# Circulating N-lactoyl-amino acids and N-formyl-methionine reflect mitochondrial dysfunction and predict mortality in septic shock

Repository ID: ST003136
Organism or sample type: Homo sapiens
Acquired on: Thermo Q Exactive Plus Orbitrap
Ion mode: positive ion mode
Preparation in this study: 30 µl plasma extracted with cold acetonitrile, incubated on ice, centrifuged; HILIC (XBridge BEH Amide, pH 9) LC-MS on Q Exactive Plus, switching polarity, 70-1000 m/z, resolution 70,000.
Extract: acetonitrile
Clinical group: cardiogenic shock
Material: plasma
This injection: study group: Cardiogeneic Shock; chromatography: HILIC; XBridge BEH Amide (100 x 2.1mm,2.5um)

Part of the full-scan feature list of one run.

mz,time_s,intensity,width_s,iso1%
224.029,187,3.4e5,19,10
174.102,187,2.4e5,7,-
490.306,187,1.4e5,5,-
308.183,187,8.8e4,9,-
262.012,187,6.2e4,13,-
261.094,187,4.4e4,6,-
306.193,187,4.2e4,7,-
202.086,187,4.1e4,22,-
121.065,187,3.9e4,13,-
199.001,187,3.3e4,22,-
110.071,187,3.1e4,59,-
146.060,188,5.6e5,6,11
180.065,188,3.0e5,23,-
304.190,188,2.0e5,12,-
493.280,188,1.5e5,6,-
317.056,188,8.2e4,34,-
263.139,188,7.1e4,6,-
101.071,188,6.6e4,59,-
110.060,188,4.9e4,7,-
265.116,188,4.5e4,34,-
127.123,188,3.2e4,5,-
243.109,188,3.2e4,7,-
105.034,189,3.6e5,23,-
138.055,189,2.1e5,7,-
138.043,189,1.6e5,6,-
281.113,189,1.4e5,20,-
170.060,189,1.1e5,9,-
190.050,189,1.1e5,24,-
233.128,189,1.1e5,7,-
110.035,189,1.1e5,7,-
127.061,189,9.2e4,9,-
271.165,189,8.8e4,28,-
325.017,189,8.6e4,5,-
220.108,189,8.1e4,17,-
98.919,189,8.0e4,6,-
300.159,189,5.6e4,6,-
243.134,189,3.9e4,5,-
261.123,189,3.5e4,5,-
382.975,189,3.4e4,5,-
144.065,189,3.2e4,5,-
99.066,189,3.1e4,30,-
178.123,189,3.1e4,10,-
80.948,190,5.8e5,11,-
248.142,190,5.1e5,8,-
118.065,190,4.9e5,8,-
96.922,190,2.5e5,8,-
82.945,190,2.0e5,10,-
396.162,190,1.7e5,5,-
143.073,190,1.4e5,11,-
186.076,190,1.2e5,7,-
267.058,190,8.3e4,6,-
337.142,190,6.3e4,6,-
478.197,190,5.0e4,6,-
177.054,190,4.3e4,7,-
80.049,192,4.9e5,14,-
257.113,192,3.7e5,9,16
144.081,192,3.3e5,10,-
245.077,192,3.3e5,7,-
130.065,192,2.3e5,10,-
274.201,192,2.0e5,12,-
158.118,192,1.8e5,5,-
279.132,192,1.7e5,17,-
357.228,192,1.0e5,5,-
332.243,193,7.8e5,12,-
370.172,193,3.9e5,8,-
88.076,193,3.7e5,63,-
176.070,193,3.2e5,11,-
86.071,193,2.4e5,5,-
193.162,193,2.4e5,5,-
256.300,193,1.8e5,37,-
184.064,193,1.2e5,9,-
102.055,193,9.5e4,14,-
394.171,193,8.8e4,11,-
484.303,193,6.7e4,11,-
314.780,193,4.1e4,7,-
152.022,194,3.9e5,8,-
284.185,194,3.5e5,16,-
104.107,194,2.2e5,19,-
603.265,194,1.7e5,9,-
258.108,194,1.4e5,11,-
297.122,194,1.3e5,11,-
114.057,195,8.5e5,8,-
339.140,195,4.8e5,9,-
86.071,195,3.7e5,4,-
100.076,195,3.2e5,15,-
86.096,195,2.9e5,53,-
490.206,195,1.3e5,18,-
208.133,195,1.3e5,11,-
226.082,196,2.1e5,13,-
333.246,196,1.6e5,12,-
371.167,197,4.8e5,8,-
112.050,197,4.0e5,14,-
99.043,197,2.9e5,9,-
302.196,197,1.4e5,9,-
71.048,197,8.9e4,11,-
155.093,199,1.2e5,13,-
82.053,199,6.9e4,38,-
79.006,200,5.2e4,5,-
74.096,201,2.0e5,15,-
281.113,201,1.0e5,5,-
79.227,201,5.1e4,5,-
96.044,202,2.1e5,10,-
167.069,202,6.8e4,5,-
312.130,203,4.6e5,9,10
114.092,203,2.8e5,6,-
330.227,203,2.4e5,12,-
111.055,203,1.6e5,67,-
133.049,203,9.2e4,9,-
109.076,203,6.9e4,5,-
269.074,203,4.6e4,7,-
243.127,203,4.1e4,6,-
142.086,205,1.6e5,11,-
180.088,205,1.6e5,7,-
272.186,205,1.6e5,11,-
216.159,205,3.6e4,6,-
327.008,205,3.3e4,19,-
160.133,206,4.2e5,10,-
181.061,206,2.9e5,11,-
114.128,206,2.2e5,9,-
229.082,206,2.2e5,9,-
292.154,206,1.3e5,10,-
156.077,206,9.5e4,10,-
211.071,206,8.5e4,9,-
175.053,206,8.4e4,7,-
196.097,206,8.4e4,9,-
248.128,206,7.6e4,11,-
257.149,206,6.7e4,10,-
585.270,206,6.1e4,10,32
152.057,206,6.0e4,9,-
223.096,206,4.1e4,4,-
251.103,206,3.9e4,8,-
254.117,206,3.8e4,8,-
155.081,207,6.2e4,11,-
83.085,207,4.3e4,5,-
159.051,208,1.7e5,10,-
139.050,208,1.6e5,11,-
156.138,208,9.2e4,8,-
230.140,208,4.6e4,41,-
122.023,208,3.3e4,6,-
318.227,208,3.2e4,8,-
271.092,210,8.3e5,9,14
125.163,210,3.0e5,5,-
219.076,210,2.0e5,19,-
127.073,210,1.6e5,10,-
259.092,210,1.5e5,10,-
179.147,210,1.1e5,5,-
174.149,210,9.0e4,10,-
288.196,210,7.8e4,8,-
300.159,210,7.4e4,10,-
665.244,210,6.9e4,6,-
121.040,210,6.2e4,13,-
224.128,210,5.9e4,10,-
176.128,210,5.2e4,5,-
223.071,210,4.9e4,9,-
174.112,210,3.8e4,9,-
128.143,210,3.5e4,5,-
148.043,211,4.5e5,11,-
200.092,211,1.1e5,10,-
143.081,211,1.0e5,9,-
79.006,211,8.2e4,10,-
150.091,211,6.1e4,6,-
233.128,211,4.6e4,13,-
206.102,211,4.3e4,10,-
165.076,211,3.3e4,9,-
603.292,212,1.3e5,6,-
621.303,212,7.7e4,6,-
260.165,212,5.4e4,5,-
377.145,212,3.1e4,5,-
177.054,212,3.1e4,11,-
163.042,214,6.3e5,9,8
126.066,214,3.6e5,6,-
133.032,214,1.4e5,9,-
583.254,214,1.2e5,8,-
102.128,214,1.0e5,8,-
120.011,214,7.7e4,30,-
99.044,214,4.7e4,19,-
87.092,214,3.6e4,13,-
112.051,215,6.6e5,8,4
154.072,215,1.9e5,10,-
158.118,215,1.8e5,9,-
298.114,215,1.8e5,9,12
258.170,215,1.2e5,19,-
274.180,215,9.1e4,8,-
296.149,215,7.1e4,10,-
151.116,215,6.0e4,5,-
185.067,215,5.9e4,11,-
285.026,215,4.2e4,9,-
207.049,215,3.4e4,6,-
185.092,215,3.1e4,26,-
150.058,215,3.1e4,14,-
167.091,216,1.8e5,11,-
182.067,216,1.1e5,8,-
133.043,216,8.8e4,6,-
197.128,216,7.6e4,10,-
192.069,216,6.9e4,10,-
227.175,216,5.2e4,6,-
418.553,216,4.1e4,9,-
167.056,216,3.4e4,9,-
91.054,217,2.0e5,16,-
245.150,217,1.6e5,6,-
259.104,217,1.3e5,9,-
509.335,217,1.3e5,5,-
111.044,217,8.5e4,15,-
269.113,217,6.1e4,6,-
346.038,217,3.4e4,15,-
432.311,219,4.7e5,5,30
147.065,219,1.6e5,14,-
478.197,219,1.0e5,11,34
547.304,219,8.6e4,5,-
254.102,219,6.9e4,5,-
83.049,219,6.7e4,16,-
454.292,219,5.6e4,6,-
220.080,219,3.2e4,13,-
499.056,220,5.7e5,15,-
157.072,220,4.8e5,11,7
414.300,220,4.6e5,7,32
442.059,220,4.4e5,15,-
501.053,220,4.4e5,15,-
243.134,220,3.9e5,10,11
707.075,220,3.0e5,25,-
552.059,220,2.7e5,16,-
503.050,220,2.1e5,15,-
339.047,220,1.3e5,16,-
283.008,220,1.2e5,9,-
285.005,220,1.2e5,9,-
660.063,220,1.1e5,25,-
658.065,220,1.0e5,24,-
607.058,220,1.0e5,18,-
445.053,220,8.5e4,13,-
341.044,220,7.6e4,16,-
301.139,220,7.4e4,10,-
662.060,220,6.6e4,23,-
131.016,220,6.5e4,6,-
102.037,220,6.5e4,6,-
85.011,220,5.7e4,7,-
603.064,220,5.0e4,21,-
664.057,220,4.1e4,20,-
141.999,220,4.0e4,7,-
819.071,220,3.7e4,18,-
226.107,220,3.7e4,40,-
154.061,220,3.4e4,35,-
449.046,220,3.2e4,18,-
177.043,221,8.4e5,18,-
448.050,221,8.2e5,16,-
179.040,221,8.0e5,18,-
391.053,221,7.5e5,16,-
84.044,221,7.4e5,6,-
393.050,221,7.2e5,16,-
304.129,221,6.8e5,6,15
248.092,221,6.5e5,5,-
285.047,221,6.5e5,16,-
280.154,221,5.8e5,7,18
319.165,221,5.6e5,7,19
124.039,221,5.0e5,9,7
497.059,221,4.5e5,15,-
129.066,221,4.4e5,7,-
247.108,221,4.2e5,5,-
287.044,221,4.1e5,16,-
283.050,221,4.0e5,16,-
395.047,221,3.9e5,16,-
389.056,221,3.8e5,16,-
147.076,221,3.8e5,5,-
450.047,221,3.2e5,15,-
152.034,221,2.7e5,6,-
136.076,221,2.7e5,6,-
181.038,221,2.4e5,16,-
344.041,221,2.3e5,18,-
207.113,221,2.2e5,10,15
554.056,221,2.1e5,23,49
721.054,221,2.0e5,23,-
76.039,221,2.0e5,12,-
553.058,221,2.0e5,16,-
99.055,221,1.7e5,106,-
79.228,221,1.5e5,15,-
495.062,221,1.5e5,26,-
289.041,221,1.4e5,16,-
205.064,221,1.3e5,7,-
232.043,221,1.3e5,19,-
550.062,221,1.3e5,13,-
551.061,221,1.3e5,16,-
79.006,221,1.3e5,11,-
79.450,221,1.2e5,16,-
397.044,221,1.2e5,15,-
332.243,221,1.2e5,10,-
605.061,221,1.2e5,15,-
101.071,221,1.1e5,39,-
171.076,221,1.1e5,6,-
230.046,221,1.1e5,24,-
98.060,221,1.1e5,25,-
129.055,221,9.4e4,14,-
452.044,221,9.1e4,15,-
88.063,221,8.6e4,20,-
447.050,221,7.5e4,11,-
874.074,221,7.1e4,15,-
873.075,221,7.0e4,18,-
234.040,221,6.9e4,20,-
872.076,221,6.9e4,15,-
178.123,221,6.7e4,9,-
875.071,221,6.5e4,29,-
271.227,221,6.5e4,14,-
337.050,221,6.5e4,13,-
142.061,221,5.9e4,38,-
79.672,221,5.8e4,15,-
78.784,221,5.6e4,15,-
119.126,221,5.1e4,20,-
92.057,221,5.0e4,9,-
145.069,221,4.9e4,13,-
723.052,221,4.8e4,20,-
196.067,221,4.6e4,19,-
169.086,221,4.2e4,20,-
131.082,221,4.2e4,35,-
145.061,221,4.0e4,14,-
71.037,221,3.5e4,19,-
312.546,221,3.5e4,15,-
90.061,221,3.1e4,19,-
299.258,221,3.1e4,18,-
821.070,221,3.1e4,18,-
145.032,221,3.1e4,15,-
127.050,222,2.9e5,14,10
113.107,222,1.5e5,6,-
152.071,222,1.4e5,41,-
266.115,222,1.2e5,6,-
128.045,222,1.1e5,16,-
192.065,222,1.1e5,6,-
292.158,222,8.9e4,10,-
126.022,222,8.1e4,6,-
609.056,222,6.9e4,14,-
190.107,222,6.0e4,21,-
167.107,222,6.0e4,7,-
301.175,222,5.9e4,5,-
178.086,222,5.7e4,6,-
139.075,222,5.3e4,11,-
311.548,222,4.3e4,14,-
118.050,222,3.9e4,20,-
194.070,222,3.9e4,21,-
184.097,222,3.6e4,28,-
302.122,222,3.6e4,6,-
235.108,222,3.4e4,7,-
208.097,222,3.3e4,16,-
167.081,222,3.2e4,12,-
123.080,222,3.2e4,18,-
170.117,224,7.5e5,6,-
74.096,224,6.0e5,7,5
151.039,224,4.4e5,6,-
155.056,224,2.4e5,6,-
188.128,224,2.2e5,6,-
142.123,224,1.8e5,6,-
226.071,224,1.8e5,5,-
198.062,224,1.6e5,6,-
168.065,224,1.6e5,11,21
224.092,224,1.4e5,7,-
182.081,224,1.3e5,20,-
203.048,224,1.3e5,4,-
246.124,224,1.3e5,10,-
138.055,224,1.2e5,16,-
141.066,224,1.1e5,16,-
183.065,224,1.0e5,6,-
217.107,224,9.9e4,7,-
127.075,224,9.4e4,7,-
160.097,224,8.5e4,5,-
124.112,224,8.4e4,5,-
101.107,224,8.3e4,7,-
146.081,224,8.2e4,10,-
153.091,224,7.5e4,7,-
195.113,224,5.7e4,9,-
125.096,224,5.5e4,5,-
173.081,224,5.0e4,9,-
185.117,224,4.5e4,9,-
164.038,224,4.3e4,5,-
141.102,224,4.1e4,9,-
191.081,224,3.9e4,10,-
171.101,224,3.9e4,14,-
137.060,224,3.8e4,23,-
179.070,224,3.5e4,9,-
174.076,224,3.1e4,16,-
167.070,224,3.1e4,7,-
156.102,224,3.1e4,30,-
109.065,224,3.1e4,14,-
255.098,225,3.6e5,6,-
125.071,225,2.0e5,31,-
182.048,225,1.9e5,5,-
186.076,225,1.8e5,11,-
123.055,225,1.8e5,12,-
204.087,225,1.5e5,6,-
113.060,225,1.2e5,7,-
170.970,225,1.1e5,6,-
137.071,225,1.0e5,39,-
187.071,225,9.1e4,9,-
97.076,225,8.4e4,20,-
143.070,225,7.9e4,4,-
272.185,225,7.5e4,9,-
160.060,225,6.8e4,6,-
238.107,225,6.6e4,6,-
146.980,225,5.4e4,29,-
153.041,225,4.9e4,11,-
194.081,225,4.0e4,16,-
222.097,225,3.7e4,7,-
81.070,225,3.7e4,21,-
93.065,225,3.6e4,31,-
221.041,225,3.2e4,12,-
